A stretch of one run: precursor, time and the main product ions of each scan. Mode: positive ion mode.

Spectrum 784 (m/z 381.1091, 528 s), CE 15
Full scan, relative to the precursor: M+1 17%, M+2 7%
mz <- c(119.0502, 136.9691, 281.1192, 147.0229, 300.8438, 210.8489, 160.9884, 278.0957, 147.0462, 337.7961, 184.8901)
intensity <- c(999, 999, 916, 874, 833, 791, 708, 708, 666, 666, 583)

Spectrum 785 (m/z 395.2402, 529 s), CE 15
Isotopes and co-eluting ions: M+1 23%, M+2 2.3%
mz <- c(212.1461, 395.2438, 261.2115, 336.1382, 349.2371, 230.1375, 294.8031, 367.1804, 170.9445, 184.0781, 263.1101, 184.8885, 128.9661)
intensity <- c(999, 599, 430, 400, 369, 353, 353, 323, 292, 291, 277, 246, 230)

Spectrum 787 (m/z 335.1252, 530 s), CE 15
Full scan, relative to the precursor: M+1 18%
mz <- c(335.1259, 203.1832, 215.0289, 232.2337, 293.7181, 178.7829, 252.7638, 264.8643, 151.0706, 152.9338, 218.8638, 252.9828, 109.8540, 321.9482, 302.2195, 287.0698, 242.9606, 144.8844, 209.2505, 152.8541, 256.9935, 257.0550)
intensity <- c(999, 828, 731, 666, 617, 601, 569, 552, 549, 536, 536, 536, 520, 520, 503, 487, 487, 471, 471, 455, 455, 439)

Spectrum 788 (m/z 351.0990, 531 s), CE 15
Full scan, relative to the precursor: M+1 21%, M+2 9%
mz <- c(335.3128, 346.4265, 249.1588, 131.0593, 182.1227, 188.1149, 170.0931, 254.8694, 105.0759, 146.0203, 179.8212, 335.3383, 179.9396, 247.1331, 272.3299)
intensity <- c(999, 93, 87, 79, 79, 62, 54, 54, 52, 51, 49, 44, 41, 41, 41)

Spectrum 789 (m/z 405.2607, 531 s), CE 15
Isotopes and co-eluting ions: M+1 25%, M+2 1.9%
mz <- c(405.2571, 235.8694, 333.1756, 350.1864, 251.7910, 288.8078, 291.3128, 254.0274, 259.2162, 365.2397, 202.8570, 284.2298)
intensity <- c(999, 241, 141, 122, 119, 115, 104, 82, 78, 74, 59, 52)

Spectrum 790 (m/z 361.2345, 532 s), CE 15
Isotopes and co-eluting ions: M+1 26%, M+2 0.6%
mz <- c(361.2292, 320.1646, 294.8741, 182.1086, 361.2386, 119.0832, 209.0822, 321.1964)
intensity <- c(999, 999, 819, 697, 672, 604, 348, 348)

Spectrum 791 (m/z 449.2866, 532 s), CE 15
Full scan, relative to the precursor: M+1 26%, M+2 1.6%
mz <- c(200.0989, 311.8050, 386.0042, 449.2909, 191.9596, 306.7559, 138.0664, 184.0733, 383.0786, 267.1928, 112.8977, 112.9905, 184.8901, 357.9275)
intensity <- c(999, 999, 999, 959, 919, 799, 760, 679, 679, 639, 600, 600, 560, 560)

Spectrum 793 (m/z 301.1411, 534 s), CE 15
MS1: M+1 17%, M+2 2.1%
mz <- c(250.0999, 126.9170, 298.7642, 207.0047, 101.9472, 136.9530, 301.1416, 136.0887, 230.2173, 191.2013, 203.7852, 100.0052, 190.9464, 208.0598, 170.8392, 247.0817, 275.2361, 105.0700, 132.0797, 227.8494, 185.1205, 133.1085)
intensity <- c(999, 896, 792, 775, 706, 706, 706, 672, 672, 637, 586, 568, 568, 551, 482, 482, 482, 448, 448, 448, 446, 431)

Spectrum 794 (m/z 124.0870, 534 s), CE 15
mz <- c(124.0866, 110.5594)
intensity <- c(999, 958)

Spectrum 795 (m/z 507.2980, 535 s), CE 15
mz <- c(451.8226, 238.9014, 160.9181, 303.1397, 378.3177, 182.9487, 279.8163, 200.8659, 202.9402, 507.2984, 105.0718, 341.8804, 112.0475, 408.6819, 475.2616, 398.7625, 173.0426, 373.1993, 161.0637, 387.3142, 400.3186, 463.2477)
intensity <- c(999, 802, 688, 622, 557, 491, 491, 475, 475, 459, 442, 426, 410, 410, 410, 328, 311, 311, 295, 295, 295, 295)

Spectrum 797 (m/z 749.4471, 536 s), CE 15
mz <- c(749.4414, 331.3743, 427.7896, 683.9059, 478.6668, 593.6229, 631.3744, 674.7726, 231.9496, 456.8631, 611.6548, 285.1036, 683.4150, 706.4232, 122.9270, 405.7502, 542.9389, 561.7362, 747.4627, 624.8816, 677.4285, 741.1991)
intensity <- c(999, 152, 107, 101, 92, 92, 89, 85, 82, 82, 82, 73, 73, 70, 66, 66, 60, 60, 60, 57, 57, 57)

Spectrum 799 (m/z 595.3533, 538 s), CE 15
mz <- c(595.3555, 506.5341, 466.5042, 440.5229, 544.1569, 435.2116, 216.8800, 549.0450, 554.5934, 311.2920, 445.3988, 438.8046, 566.7480, 576.0880, 293.2023, 508.2791, 563.6942, 455.7801, 557.3726, 565.1390, 590.1954, 345.7617)
intensity <- c(999, 65, 51, 48, 46, 46, 45, 45, 45, 43, 43, 42, 42, 42, 41, 41, 40, 38, 38, 38, 38, 37)

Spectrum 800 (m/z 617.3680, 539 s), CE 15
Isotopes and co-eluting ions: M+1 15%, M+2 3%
mz <- c(318.3526, 617.3762, 617.3618, 560.0405, 409.1697, 583.5331, 549.2935, 245.2621, 532.5354, 137.1190, 546.5389, 422.8596, 509.5979, 531.7007, 529.3103, 436.7141, 256.8904, 244.9919, 387.7982, 547.7858, 369.1850, 507.2792)
intensity <- c(999, 588, 370, 97, 91, 84, 81, 79, 67, 65, 65, 63, 62, 58, 55, 53, 51, 49, 49, 49, 44, 44)

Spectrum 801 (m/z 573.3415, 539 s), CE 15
mz <- c(573.3444, 537.2893, 385.8148, 419.9684, 385.1733, 534.0165, 430.0592, 431.0687, 512.6785, 510.7783, 159.9675, 201.9887, 398.8678, 167.0203, 238.8663, 417.4516, 419.2304, 258.1564, 285.8090, 555.3765, 329.1913, 561.8058)
intensity <- c(999, 66, 54, 54, 52, 52, 51, 51, 44, 43, 42, 40, 36, 34, 32, 32, 32, 31, 31, 31, 28, 28)

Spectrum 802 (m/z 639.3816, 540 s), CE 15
mz <- c(366.2304, 639.3884, 200.8670, 513.5004, 311.2880, 120.9392, 175.1332, 406.1029, 561.3318, 552.1052, 384.3332, 446.7504, 555.4019, 232.8549, 488.1833, 558.8073, 212.9207, 419.7191, 448.7573, 532.8877, 180.0823, 339.7908)
intensity <- c(999, 489, 201, 156, 144, 129, 125, 125, 122, 118, 106, 103, 103, 99, 99, 99, 91, 91, 91, 91, 87, 84)

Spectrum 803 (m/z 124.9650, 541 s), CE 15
mz <- c(105.2795, 121.1017)
intensity <- c(999, 736)

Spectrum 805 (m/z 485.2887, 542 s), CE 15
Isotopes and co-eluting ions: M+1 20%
mz <- c(485.2827, 485.2956, 430.2134, 335.6652, 360.3624, 253.8656, 242.9543, 285.1345, 382.3092, 427.0248, 467.0025, 111.0451, 121.9657, 256.7537, 454.1765, 241.1687, 170.8395, 395.2494, 286.0290, 441.6881, 372.6555, 220.2456)
intensity <- c(999, 957, 147, 125, 125, 120, 115, 104, 104, 104, 104, 102, 97, 97, 97, 95, 93, 93, 88, 88, 86, 84)

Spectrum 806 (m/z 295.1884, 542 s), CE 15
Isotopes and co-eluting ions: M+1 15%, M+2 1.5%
mz <- c(233.9702, 256.1167, 203.1954, 267.1250, 207.0364, 234.0571, 216.9169, 137.0768, 252.1541, 246.0893, 270.0257, 165.9783, 174.8639, 251.0980, 115.9633, 246.0621, 112.9882)
intensity <- c(999, 696, 545, 530, 484, 439, 424, 377, 363, 348, 348, 318, 318, 300, 288, 272, 257)

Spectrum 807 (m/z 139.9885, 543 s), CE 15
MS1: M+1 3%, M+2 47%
mz <- c(100.9592)
intensity <- c(999)

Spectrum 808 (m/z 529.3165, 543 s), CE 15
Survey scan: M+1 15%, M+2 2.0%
mz <- c(519.5140, 137.1613, 379.3536, 529.3152, 184.8886, 287.1438, 344.8138, 284.8109, 355.4187, 368.1494, 144.1014, 353.0140, 273.1375, 200.8598, 509.8481, 229.1023, 267.8153, 357.6502, 222.9018, 187.0256, 290.9624, 355.9111)
intensity <- c(999, 849, 799, 768, 746, 699, 699, 674, 674, 674, 649, 624, 599, 549, 549, 524, 524, 524, 519, 500, 474, 474)

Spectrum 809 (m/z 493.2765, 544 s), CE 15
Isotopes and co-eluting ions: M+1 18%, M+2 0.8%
mz <- c(184.1164, 433.8093, 437.1070, 385.3736, 404.2817, 451.2190, 184.1709)
intensity <- c(999, 74, 63, 54, 52, 43, 41)

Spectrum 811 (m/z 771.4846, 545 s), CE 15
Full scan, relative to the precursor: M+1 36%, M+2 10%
mz <- c(771.4842, 285.2681, 306.3369, 419.2256, 170.0929, 465.2779, 686.3888, 334.1271, 569.7672, 588.8919, 685.3798, 561.0231, 738.9491, 738.4282, 597.9495, 599.3953, 646.7789, 705.4495, 461.7918, 711.6458, 381.8446, 550.0292)
intensity <- c(999, 31, 13, 11, 10, 10, 10, 10, 10, 10, 9, 9, 9, 9, 8, 8, 8, 8, 8, 8, 8, 8)

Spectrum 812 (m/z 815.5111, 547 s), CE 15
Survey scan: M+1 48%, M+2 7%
mz <- c(815.5048, 184.0783, 745.0690, 544.6457, 697.2770, 444.7385, 663.0631, 232.8999, 270.2605, 392.8201, 492.7163, 570.0100, 437.6896, 488.7798, 614.9949, 336.8399, 704.7114, 401.1544, 315.7768, 487.0327, 600.7428, 340.9519)
intensity <- c(999, 124, 104, 89, 72, 69, 69, 67, 64, 64, 64, 64, 59, 59, 59, 57, 57, 54, 52, 52, 52, 47)

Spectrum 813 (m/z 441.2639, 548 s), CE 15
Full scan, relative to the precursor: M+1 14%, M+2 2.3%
mz <- c(130.9971, 441.2635, 247.2136, 424.3252, 401.1461, 426.1107, 301.1429, 375.2417, 202.8627, 213.7952, 202.0219, 177.0303, 331.1754, 401.1543, 108.9781, 386.1756, 437.4794, 337.1305, 385.1775, 116.9958, 190.0494)
intensity <- c(999, 977, 799, 754, 702, 666, 644, 644, 577, 555, 511, 466, 444, 428, 422, 399, 399, 377, 355, 333, 333)

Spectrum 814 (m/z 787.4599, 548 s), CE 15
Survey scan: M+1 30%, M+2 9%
mz <- c(787.4511, 787.4668, 200.9389, 754.4209, 754.6016, 250.1604, 460.6647, 724.2044, 509.2401, 177.9887, 180.8941, 424.7848, 552.8143, 669.1215, 671.6733, 677.0258, 474.6775, 489.1525, 716.4196, 413.2648, 156.0416, 527.1097)
intensity <- c(999, 612, 435, 422, 422, 345, 345, 332, 320, 294, 294, 294, 294, 294, 294, 294, 281, 281, 256, 243, 230, 230)

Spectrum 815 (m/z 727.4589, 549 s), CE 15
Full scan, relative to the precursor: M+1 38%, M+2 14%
mz <- c(727.4573, 641.3481, 139.0748, 374.7281, 305.9431, 330.8422, 526.8401, 383.3363, 154.0638, 264.8281, 158.9669, 406.2219, 688.3776, 428.3010, 547.7401, 655.3655, 490.2841, 629.4368, 638.7313, 537.0646, 564.8256, 710.4447)
intensity <- c(999, 129, 86, 80, 70, 63, 63, 61, 57, 53, 49, 47, 47, 45, 45, 45, 43, 43, 43, 41, 37, 37)

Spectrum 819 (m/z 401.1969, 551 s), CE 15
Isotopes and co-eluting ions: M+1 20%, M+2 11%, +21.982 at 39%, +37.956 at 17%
mz <- c(283.2572, 382.7699, 248.7948, 145.1029, 283.2695, 401.1939, 351.1023, 334.0736, 285.1250, 224.1105, 249.0369, 312.9975, 315.1603, 353.1038, 110.0626, 296.8899, 345.1882, 108.1290)
intensity <- c(999, 869, 695, 673, 673, 586, 521, 500, 434, 413, 413, 413, 413, 413, 411, 348, 348, 347)

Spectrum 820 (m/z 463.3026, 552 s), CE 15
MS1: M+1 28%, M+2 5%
mz <- c(463.3029, 377.1922, 336.9192, 199.0966, 407.6923, 200.8649, 374.8273, 441.9822, 337.1609, 270.2415, 315.1659, 126.0645, 406.2337, 171.0589, 248.0013, 194.9604, 258.8967, 321.1106, 136.0635, 216.0910, 456.7316, 287.9575)
intensity <- c(999, 33, 29, 16, 15, 15, 13, 13, 12, 11, 10, 10, 8, 7, 7, 6, 6, 6, 6, 6, 6, 6)

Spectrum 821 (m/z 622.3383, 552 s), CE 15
mz <- c(622.3391, 428.2081, 394.8107, 487.8787, 303.1379, 344.1396, 540.2010, 155.0725, 336.1786, 143.0330, 565.1071, 380.9259, 435.2248, 532.6115, 405.2182, 513.8768, 564.6560, 385.1776, 587.3176, 244.8380, 339.1887, 352.2097)
intensity <- c(999, 211, 198, 198, 190, 151, 129, 125, 121, 116, 116, 112, 112, 112, 103, 103, 99, 95, 91, 86, 86, 86)

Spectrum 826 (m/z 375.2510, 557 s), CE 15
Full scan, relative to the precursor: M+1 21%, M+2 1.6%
mz <- c(375.2535, 114.0930, 132.9898, 342.1757, 211.1857, 105.0344, 236.0802, 184.9931, 251.0605, 143.9638, 184.8902, 203.8771)
intensity <- c(999, 355, 280, 280, 215, 177, 177, 140, 140, 131, 131, 131)

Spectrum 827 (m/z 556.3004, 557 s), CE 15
mz <- c(233.1552, 216.8386, 274.2816, 479.5270, 200.9543, 325.2726, 180.8955, 271.8510, 241.0094, 354.7353, 245.1013, 427.2025, 216.8322, 419.0151, 254.9133, 257.9317, 282.1593, 346.7960, 443.1499, 369.8137, 295.8835, 373.0782)
intensity <- c(999, 978, 903, 870, 774, 774, 741, 709, 677, 677, 645, 645, 619, 612, 580, 580, 580, 580, 580, 548, 516, 483)

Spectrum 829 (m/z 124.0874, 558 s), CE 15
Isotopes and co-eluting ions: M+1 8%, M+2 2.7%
mz <- c(105.1013, 113.0271, 115.0477, 100.0870, 114.0112, 104.0324, 103.0193, 104.0949)
intensity <- c(999, 736, 605, 552, 552, 552, 447, 447)

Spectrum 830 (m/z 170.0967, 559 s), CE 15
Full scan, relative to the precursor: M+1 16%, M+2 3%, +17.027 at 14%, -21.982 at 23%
mz <- c(152.0648, 128.0662, 170.0947, 157.8227, 128.0507, 114.8740, 110.0813, 142.0646)
intensity <- c(999, 799, 742, 685, 571, 537, 428, 428)

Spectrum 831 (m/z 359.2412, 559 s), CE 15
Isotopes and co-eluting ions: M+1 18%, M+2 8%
mz <- c(359.2407, 275.1078, 277.3070, 117.9559, 251.9474, 284.1249, 321.2403, 260.1513, 316.1365, 178.1187, 211.0240, 291.3144, 170.0988)
intensity <- c(999, 90, 62, 60, 60, 60, 58, 55, 49, 42, 42, 39, 32)

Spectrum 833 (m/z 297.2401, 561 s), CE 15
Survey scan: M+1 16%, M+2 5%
mz <- c(297.2404, 132.0845, 241.1718, 105.0516, 239.0859, 191.1067, 143.0586, 215.8891, 221.0205, 187.0883, 198.9064, 217.1315, 216.8901, 100.9543, 113.9629, 165.0873, 169.0762, 173.9985, 188.1072, 228.1736, 158.0931, 167.0682)
intensity <- c(999, 217, 121, 90, 73, 68, 62, 62, 59, 56, 54, 54, 51, 45, 45, 42, 42, 42, 42, 42, 40, 40)

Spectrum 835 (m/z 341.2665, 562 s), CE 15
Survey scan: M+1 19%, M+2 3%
mz <- c(341.2666, 172.9490, 288.1287, 298.1295, 322.2790, 235.2656, 276.8354, 278.0799, 332.2950, 190.1965, 317.2758, 246.2061, 215.9553, 228.2390, 207.1906, 215.8260, 269.2036, 112.9582, 153.9398, 234.0357, 242.7931, 107.9316)
intensity <- c(999, 111, 69, 56, 56, 55, 55, 55, 55, 51, 50, 48, 47, 47, 46, 45, 45, 43, 43, 43, 43, 42)

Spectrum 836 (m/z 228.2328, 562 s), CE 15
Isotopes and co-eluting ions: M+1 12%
mz <- c(228.2317, 117.0713, 174.1316, 184.1010, 187.1003, 144.0827, 106.0622, 161.1089, 200.1186, 212.1057, 106.0661, 131.0879, 190.1376)
intensity <- c(999, 888, 714, 555, 412, 396, 383, 254, 254, 254, 251, 238, 237)

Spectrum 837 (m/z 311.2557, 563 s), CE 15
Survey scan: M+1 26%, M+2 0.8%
mz <- c(284.1138, 311.2533, 158.0715, 163.1235, 242.1281, 256.9065, 252.0366, 311.2601, 198.0909, 236.1298)
intensity <- c(999, 863, 644, 612, 548, 548, 516, 490, 483, 451)

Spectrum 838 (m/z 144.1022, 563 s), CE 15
mz <- c(144.1042, 132.0822, 103.9544, 102.0571)
intensity <- c(999, 354, 251, 190)

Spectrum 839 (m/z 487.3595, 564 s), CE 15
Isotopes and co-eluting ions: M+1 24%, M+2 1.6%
mz <- c(487.3564, 487.3661, 433.1135, 401.1344, 442.5425, 276.8810, 406.1382, 238.0613, 347.1623, 175.1829, 217.8373, 337.2051, 403.3065, 368.3148, 471.3124, 353.8066, 355.1034, 355.3280, 364.2090, 468.7491, 471.3427, 223.1384)
intensity <- c(999, 679, 103, 96, 91, 76, 71, 69, 59, 56, 54, 54, 54, 52, 49, 47, 47, 47, 47, 47, 47, 44)

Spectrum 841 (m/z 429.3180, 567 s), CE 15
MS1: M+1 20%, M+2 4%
mz <- c(429.3177, 311.2938, 399.4462)
intensity <- c(999, 15, 6)

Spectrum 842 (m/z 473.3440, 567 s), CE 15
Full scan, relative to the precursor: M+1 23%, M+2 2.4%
mz <- c(473.3442, 184.8900, 456.8606, 390.8707, 284.0461, 363.1709, 402.3300, 383.3907, 112.0526, 136.0443, 331.7315, 280.2500, 330.0539, 444.8963, 201.8626, 268.2969, 281.1668, 287.1980, 268.8545, 290.2354, 398.1395, 140.0998)
intensity <- c(999, 16, 15, 14, 13, 13, 12, 12, 11, 11, 11, 10, 10, 10, 10, 10, 10, 10, 9, 9, 9, 9)

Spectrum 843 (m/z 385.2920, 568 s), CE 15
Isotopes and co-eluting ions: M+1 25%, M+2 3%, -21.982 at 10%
mz <- c(385.2926, 116.1024, 306.1189, 259.9108, 320.6574, 293.8885, 280.2323, 343.2204, 233.0718, 348.1957)
intensity <- c(999, 13, 7, 6, 6, 6, 5, 5, 5, 5)

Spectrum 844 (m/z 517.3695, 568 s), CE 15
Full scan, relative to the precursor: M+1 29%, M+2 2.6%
mz <- c(517.3658, 221.1462, 477.5053, 316.1268, 395.9618, 450.0885, 266.0242, 116.1067, 256.8965, 298.1111, 484.2098, 376.1743, 378.9830, 385.1758, 224.0353, 224.2317, 303.1094, 376.2670, 481.3544, 458.9581, 184.8893, 507.3046)
intensity <- c(999, 347, 289, 244, 210, 200, 181, 176, 156, 152, 147, 142, 142, 142, 132, 132, 132, 127, 127, 117, 108, 108)

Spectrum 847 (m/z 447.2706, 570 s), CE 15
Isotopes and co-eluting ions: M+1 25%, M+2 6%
mz <- c(447.2708, 186.8286, 116.9275, 210.8272, 284.0842, 405.2888, 320.0622, 393.4752, 275.3376, 293.7236, 184.8881, 199.0548, 269.8508, 409.2449, 431.6904, 166.0132, 347.1951, 177.1781, 315.1339, 347.1337, 386.2424, 284.0740)
intensity <- c(999, 70, 68, 64, 61, 56, 55, 54, 47, 45, 43, 43, 43, 42, 41, 39, 39, 36, 36, 36, 36, 36)

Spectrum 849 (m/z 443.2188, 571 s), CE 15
mz <- c(147.0670, 319.1345, 243.0969, 301.8139, 252.8081, 399.2129, 325.2777, 382.0901, 434.1942, 437.6503, 214.1566, 284.0988, 309.9775, 302.0601, 260.8161, 400.3972, 224.8507, 160.0442, 220.8377, 273.1672, 298.2463, 319.8229)
intensity <- c(999, 837, 535, 303, 283, 272, 262, 262, 242, 242, 232, 222, 222, 212, 182, 182, 161, 151, 151, 151, 151, 151)

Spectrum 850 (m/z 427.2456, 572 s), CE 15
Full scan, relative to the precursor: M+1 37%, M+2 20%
mz <- c(427.2432, 397.3167, 290.3484, 313.7432, 315.1708, 311.2985, 191.9725, 311.8782, 425.4514, 311.6653, 380.7505, 311.2816, 302.1093, 317.1410, 125.0963, 386.2306, 278.1917, 388.2438, 422.2788, 158.9588, 217.0498, 310.2836)
intensity <- c(999, 766, 596, 539, 539, 483, 469, 398, 383, 369, 369, 355, 327, 327, 283, 270, 269, 227, 227, 213, 213, 199)

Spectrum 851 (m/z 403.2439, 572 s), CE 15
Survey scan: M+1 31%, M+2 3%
mz <- c(403.2462, 283.2606, 226.1351, 283.2669, 200.8631, 259.1102, 382.9284, 338.2024, 295.0960, 332.1232, 290.2621, 333.1636, 394.8842, 313.2144, 386.3191, 150.9691, 195.0832, 295.0849, 306.1819, 316.8933, 331.2092, 293.1341)
intensity <- c(999, 120, 106, 99, 85, 67, 55, 53, 51, 47, 45, 43, 43, 41, 41, 39, 35, 35, 35, 30, 30, 28)

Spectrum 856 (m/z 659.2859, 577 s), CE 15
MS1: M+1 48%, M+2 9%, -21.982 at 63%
mz <- c(312.9105, 399.1783, 201.8386, 460.2003, 538.8713, 573.6897, 290.7686, 405.8607, 579.7640, 615.5312, 519.9984, 157.1038, 413.1405, 460.1719, 422.7240, 120.0040, 261.1042, 612.0544, 334.8292, 194.9633, 182.0578, 200.8640)
intensity <- c(999, 973, 819, 819, 819, 743, 717, 717, 717, 717, 692, 666, 666, 666, 615, 589, 589, 589, 563, 512, 487, 487)

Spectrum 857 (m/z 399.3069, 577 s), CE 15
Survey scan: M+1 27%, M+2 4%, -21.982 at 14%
mz <- c(399.3068, 283.2649, 200.8637, 164.9211, 381.2948, 250.0878, 358.2063, 254.0933, 284.2673, 359.2161, 341.1475, 159.1201)
intensity <- c(999, 111, 61, 45, 43, 41, 41, 37, 37, 34, 32, 27)

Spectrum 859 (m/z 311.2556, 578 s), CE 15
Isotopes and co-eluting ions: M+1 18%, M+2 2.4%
mz <- c(311.2558, 219.2500, 309.6741, 142.1597, 209.9491, 207.8969, 265.8431, 177.1469, 285.0001, 296.1573, 103.1316, 242.0508, 213.1349, 280.2388, 207.9304, 307.2038, 181.2015, 307.9499, 224.8654, 187.1212, 272.1304, 286.3137)
intensity <- c(999, 54, 53, 52, 52, 51, 50, 47, 46, 46, 44, 42, 41, 41, 40, 40, 39, 39, 35, 34, 34, 34)

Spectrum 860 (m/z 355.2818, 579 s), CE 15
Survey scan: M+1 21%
mz <- c(355.2827, 134.0951, 148.8719, 299.6786, 275.1452, 272.8352, 266.9755, 232.1484, 348.2144, 311.7282, 190.9279, 210.0918, 231.0841, 232.9005, 309.6785, 317.6551, 332.2389, 133.0886, 267.0010, 286.0355, 332.1641, 214.8579)
intensity <- c(999, 22, 21, 20, 19, 19, 18, 17, 17, 14, 14, 13, 13, 12, 12, 12, 12, 11, 9, 9, 9, 9)

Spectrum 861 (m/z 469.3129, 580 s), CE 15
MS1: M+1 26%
mz <- c(469.3119, 401.0361, 428.3549, 413.0248, 132.9880, 319.0669, 216.8418, 373.7878, 200.8635, 410.0101, 224.0290, 436.9329, 266.2248, 458.5371, 284.8842, 431.3909, 179.9977, 186.8425, 388.6985, 413.1841, 306.0985, 208.0009)
intensity <- c(999, 449, 283, 241, 221, 221, 207, 207, 200, 200, 179, 179, 172, 166, 138, 138, 131, 131, 131, 131, 124, 117)

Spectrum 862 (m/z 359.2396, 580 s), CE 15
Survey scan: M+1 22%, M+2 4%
mz <- c(359.2410, 179.1012, 327.1396, 228.0838, 264.2315, 321.3627, 318.2437, 104.9931, 321.2441, 193.1055, 295.0847, 166.1325, 196.1021, 229.2868, 219.1566, 233.0912)
intensity <- c(999, 72, 46, 45, 45, 42, 39, 38, 36, 33, 33, 29, 29, 26, 22, 22)

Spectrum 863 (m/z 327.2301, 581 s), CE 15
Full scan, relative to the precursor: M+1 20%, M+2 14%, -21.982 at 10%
mz <- c(244.1237, 184.0924, 227.2211, 293.1772, 301.1681, 160.0764, 217.8840, 229.1027, 167.9223, 172.0741, 187.7967, 159.8690, 124.1025, 201.0923, 291.7607, 191.0683, 309.1534, 156.0551, 327.2285)
intensity <- c(999, 833, 805, 777, 777, 721, 721, 721, 638, 638, 638, 632, 527, 527, 527, 472, 472, 389, 389)

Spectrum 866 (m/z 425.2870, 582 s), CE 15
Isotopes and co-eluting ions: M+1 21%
mz <- c(425.2876, 220.2132, 385.1755, 315.1208, 355.2833, 422.6742, 167.1036, 291.1653, 142.9364, 174.0104, 407.7650, 197.0117, 340.3185, 239.1533, 293.1886, 297.1489, 113.0636, 173.1953, 257.7382, 365.1096, 313.0869, 313.1990)
intensity <- c(999, 227, 195, 167, 160, 129, 125, 119, 105, 105, 101, 98, 84, 77, 77, 77, 73, 73, 66, 66, 63, 63)

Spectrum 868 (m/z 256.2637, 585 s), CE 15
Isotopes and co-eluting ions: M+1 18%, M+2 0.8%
mz <- c(256.2621, 131.0888, 200.1135, 241.0940, 215.1650, 199.1107, 229.9289, 228.1180, 200.1080, 142.0775, 212.1494, 228.1723, 105.0464, 136.0522, 175.1128, 162.0372, 161.0863)
intensity <- c(999, 607, 540, 498, 451, 358, 358, 342, 331, 327, 327, 327, 311, 296, 249, 247, 233)

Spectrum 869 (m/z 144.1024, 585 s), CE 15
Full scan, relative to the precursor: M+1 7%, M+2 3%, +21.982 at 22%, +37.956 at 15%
mz <- c(144.0999, 120.5285, 103.9581)
intensity <- c(999, 718, 468)

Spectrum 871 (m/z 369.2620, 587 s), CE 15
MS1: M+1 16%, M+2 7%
mz <- c(369.2601, 217.1251, 314.7424, 364.8522, 298.3264, 209.0595, 145.8211, 116.9479, 145.1445, 285.1808, 313.2021, 171.0663, 318.6722, 102.9519, 219.1082, 291.6898, 267.7119, 238.7345, 350.9583, 228.9751, 271.3227, 315.9255)
intensity <- c(999, 103, 99, 89, 87, 84, 82, 73, 71, 71, 71, 70, 70, 68, 68, 63, 61, 59, 59, 56, 56, 56)

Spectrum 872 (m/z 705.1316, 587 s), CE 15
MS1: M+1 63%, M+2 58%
mz <- c(705.1332, 629.3954, 216.8346, 184.8886, 648.8692, 200.8614, 478.6592, 630.5355, 325.1898, 577.9396, 450.7296, 586.7366, 508.4119, 580.8015, 623.8173, 699.5436, 319.0332, 449.2770, 473.3500, 417.1214, 675.7801, 480.6913)
intensity <- c(999, 296, 243, 229, 224, 210, 210, 201, 191, 191, 181, 181, 177, 172, 172, 172, 167, 167, 167, 157, 157, 153)

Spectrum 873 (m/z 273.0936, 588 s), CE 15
mz <- c(273.0935, 159.1018, 180.0794, 106.0754, 189.1356, 122.0611, 111.0927, 105.9764, 157.0587, 261.0930, 119.0863, 214.9592, 161.0984, 216.0809, 250.7292, 216.8385, 109.0765, 258.0694, 215.1170)
intensity <- c(999, 619, 443, 440, 405, 354, 341, 325, 303, 303, 278, 253, 252, 240, 228, 226, 214, 202, 177)

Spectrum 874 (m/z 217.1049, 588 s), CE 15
mz <- c(132.0659, 181.9140, 169.0783, 107.0610, 204.0834, 107.0571, 132.0822, 152.0615, 157.1182, 183.0691, 128.0594, 159.0891, 171.0880, 120.0600, 142.9037, 203.1257)
intensity <- c(999, 999, 867, 809, 710, 584, 578, 578, 552, 552, 524, 500, 441, 368, 368, 368)

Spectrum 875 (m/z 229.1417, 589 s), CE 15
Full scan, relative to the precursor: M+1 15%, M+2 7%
mz <- c(118.0529, 201.0395, 148.0876, 185.0497, 229.1424, 199.0950, 125.0795, 174.0563, 226.0674, 172.0870, 171.0915, 149.0736, 173.1104, 132.0788, 213.1150, 160.0885)
intensity <- c(999, 714, 571, 571, 530, 489, 469, 469, 469, 449, 408, 387, 387, 367, 367, 347)

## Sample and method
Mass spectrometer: Waters SYNAPT G2-S
